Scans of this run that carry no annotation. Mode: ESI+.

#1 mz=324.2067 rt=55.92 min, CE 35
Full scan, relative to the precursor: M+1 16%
268.1345:1000
212.0690:24

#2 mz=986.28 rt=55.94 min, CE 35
870.2849:1000
957.5892:990
915.1753:935
973.0081:734
915.9589:542
897.1400:528
969.5369:389
706.2196:374
868.0414:322
970.4641:276
958.3916:268
956.5085:256
943.6760:244
771.2222:242
900.0449:231
786.3308:229
968.2471:226
747.5640:215
604.7692:209
791.8293:198
898.8569:193
941.8365:177
935.5305:162
963.9004:121
788.5714:118
712.5027:109
975.4030:106
926.1510:94

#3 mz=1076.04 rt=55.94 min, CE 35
1054.4196:1000
1037.7581:486
1035.0525:463
792.0469:299
604.4863:272
864.1648:224
967.6709:221
653.3445:205
855.7378:140
820.2684:111
742.4138:109
1058.0527:103
754.8616:93
898.7633:87
781.8499:76
576.6163:68
327.7185:65
952.4257:58
918.6003:57
549.4850:56
377.2083:50
1036.8240:48
719.3676:44
965.5842:37
935.0115:36
1059.1573:25
685.5125:23
1042.7878:23

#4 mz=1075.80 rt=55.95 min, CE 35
1052.7915:1000

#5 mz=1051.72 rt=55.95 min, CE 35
998.2925:1000
526.5094:272
949.4814:215
922.7723:198
757.8287:152
900.0083:144
381.4579:128
1015.2722:93
855.3577:91
1033.2615:84
902.2435:62

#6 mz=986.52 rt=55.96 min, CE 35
964.9022:1000
969.4260:509
870.2528:500
960.3928:442
918.1261:298
939.9764:276
771.2061:250
896.9091:226
825.6548:214
849.5685:196
754.1144:193
968.6378:191
958.0963:186
867.8181:169
955.2697:169
725.1919:167
634.0074:164
959.1927:162
928.5551:158
868.4652:142
925.1752:138
922.7186:126
776.7867:115
926.0923:108
713.6309:105
777.3973:104
759.2283:103
860.1581:102

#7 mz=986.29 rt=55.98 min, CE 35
965.1129:1000
969.3662:811
917.9552:440
966.5751:400
723.6558:207
973.3209:199
302.0456:126
949.5804:92
968.4629:89
898.8718:86
857.0985:78
606.8708:75
527.6139:61
938.4279:56
957.6080:49
397.2429:39
825.5490:29

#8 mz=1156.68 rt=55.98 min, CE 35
1077.1971:1000

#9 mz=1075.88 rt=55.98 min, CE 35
1052.7217:1000
1035.2153:995
863.4199:330
897.3206:310
792.0604:238
924.4484:199
742.3618:186
1054.0370:110
406.8023:66
898.5856:42

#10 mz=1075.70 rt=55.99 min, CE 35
648.9763:1000
743.3959:942
977.6350:718
1036.0884:510
947.8649:337

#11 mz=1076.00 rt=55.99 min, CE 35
992.8971:1000
1006.1245:809
1035.3722:661
1018.4211:372
865.7162:292
937.4884:247
903.9591:214
632.8560:210
777.5304:171
673.1581:165
960.7991:134
1000.3300:112
513.4491:101
1036.2644:82
617.8987:78
863.9382:74
616.3649:73
529.8072:58
326.2294:54
1020.6973:46
1054.4443:42
1049.3676:36

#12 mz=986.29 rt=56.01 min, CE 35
965.6016:1000
969.6833:681
889.4553:437
805.1580:378
917.9508:353
647.8236:293
725.9700:282
935.4119:280
937.8193:247
654.3576:201
625.7249:154
971.1233:88
730.3972:86
898.4604:86
811.6067:83
855.9910:80
971.8787:78
857.0454:62
864.5026:60
731.9121:56
943.3933:42
441.3574:41
968.9954:38

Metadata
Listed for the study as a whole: food metagenome, blank sample
Mass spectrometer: LTQ-FT (Thermo Fisher Scientific)
Run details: organism: food metagenome; food: Liquid milk
Study: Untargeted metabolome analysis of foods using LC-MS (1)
